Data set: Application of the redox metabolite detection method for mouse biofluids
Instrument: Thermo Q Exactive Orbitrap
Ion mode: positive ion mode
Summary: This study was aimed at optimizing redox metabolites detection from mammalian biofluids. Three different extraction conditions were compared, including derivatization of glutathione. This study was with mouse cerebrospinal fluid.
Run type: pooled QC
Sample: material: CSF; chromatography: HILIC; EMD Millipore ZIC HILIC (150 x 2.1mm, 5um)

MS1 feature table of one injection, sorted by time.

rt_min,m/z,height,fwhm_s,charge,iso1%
3.28,144.065,3.2e4,45,-,-
3.28,245.113,3.0e4,9,-,-
3.28,246.097,2.7e4,16,-,-
3.28,124.112,2.6e4,9,-,-
3.30,910.848,7.4e4,13,-,-
3.30,279.206,5.3e4,26,-,-
3.30,139.018,5.2e4,69,-,-
3.30,846.751,3.1e4,42,-,-
3.30,685.202,2.6e4,18,-,-
3.33,141.102,6.9e4,12,-,-
3.33,422.383,3.5e4,13,-,-
3.33,551.986,3.4e4,10,-,-
3.33,173.119,3.3e4,176,-,-
3.33,162.099,3.2e4,77,-,-
3.33,150.058,3.0e4,7,-,-
3.35,192.086,1.1e5,13,-,-
3.35,339.263,7.7e4,75,-,-
3.35,164.067,5.0e4,71,-,-
3.35,313.102,4.4e4,18,-,-
3.35,291.118,4.3e4,25,-,-
3.35,740.674,3.8e4,54,-,-
3.35,250.093,3.2e4,12,-,-
3.35,218.066,3.1e4,18,-,-
3.35,186.196,2.3e4,9,-,-
3.38,128.070,3.9e4,18,-,-
3.38,275.257,3.3e4,82,-,-
3.38,766.689,2.9e4,18,-,-
3.38,507.924,2.6e4,10,-,-
3.38,135.080,2.5e4,12,-,-
3.40,141.066,9.8e4,18,-,-
3.40,894.847,5.5e4,12,-,-
3.40,662.020,4.4e4,16,-,-
3.40,333.299,3.4e4,37,-,-
3.43,523.955,9.1e4,18,-,-
3.43,528.910,5.5e4,15,-,-
3.43,270.315,4.5e4,94,-,-
3.43,469.907,3.8e4,12,-,-
3.43,97.653,3.5e4,7,-,-
3.43,752.513,3.4e4,24,-,-
3.43,232.081,3.3e4,9,-,-
3.43,491.947,3.0e4,9,-,-
3.43,527.434,2.9e4,16,-,-
3.43,142.086,2.7e4,21,-,-
3.43,278.247,2.5e4,22,-,-
3.43,234.133,2.4e4,13,-,-
3.45,315.070,6.8e4,13,-,-
3.45,488.300,6.1e4,88,-,-
3.45,478.000,4.9e4,16,-,-
3.45,171.185,4.6e4,46,-,-
3.45,422.337,4.1e4,58,-,-
3.45,768.704,3.5e4,57,-,-
3.45,143.081,3.4e4,9,-,-
3.45,896.847,2.5e4,6,-,-
3.45,97.651,2.5e4,7,-,-
3.45,158.190,2.3e4,9,-,-
3.45,198.112,2.3e4,16,-,-
3.48,453.931,1.0e5,18,-,-
3.48,502.040,9.4e4,24,-,-
3.48,299.095,8.1e4,9,-,-
3.48,440.943,7.0e4,16,-,-
3.48,334.337,4.8e4,88,-,-
3.48,353.159,4.8e4,7,-,-
3.48,510.311,3.9e4,65,-,-
3.48,222.097,2.5e4,7,-,-
3.50,445.936,8.4e4,21,-,-
3.50,260.076,5.0e4,18,-,-
3.50,116.070,4.7e4,27,-,-
3.50,248.124,3.7e4,18,-,-
3.50,354.123,3.4e4,56,-,-
3.50,126.055,3.3e4,75,-,-
3.53,836.913,1.0e5,12,-,-
3.53,203.066,5.5e4,21,-,-
3.53,281.185,5.5e4,49,-,-
3.53,355.284,4.7e4,34,-,-
3.55,326.124,1.0e5,10,-,-
3.55,428.951,6.4e4,18,-,-
3.55,185.081,4.2e4,18,-,-
3.55,343.130,4.2e4,12,-,-
3.55,123.117,4.1e4,32,-,-
3.55,370.431,4.0e4,68,-,-
3.55,270.060,3.3e4,12,-,-
3.55,447.941,3.3e4,12,-,-
3.55,247.226,2.7e4,15,-,-
3.55,237.169,2.6e4,7,-,-
3.55,116.016,2.0e4,15,-,-
3.58,208.081,9.5e4,13,-,-
3.58,449.980,6.1e4,18,-,-
3.58,426.209,5.3e4,31,-,-
3.58,255.033,5.1e4,9,-,-
3.58,207.074,4.7e4,6,-,-
3.58,288.118,4.4e4,16,-,-
3.58,420.150,4.3e4,10,-,-
3.58,111.493,4.2e4,24,-,-
3.58,137.071,4.1e4,21,-,-
3.58,685.201,3.0e4,59,-,-
3.58,290.086,3.0e4,28,-,-
3.58,336.104,2.9e4,15,-,-
3.58,157.097,2.5e4,13,-,-
3.60,364.087,1.0e5,16,-,-
3.60,475.952,6.1e4,29,-,-
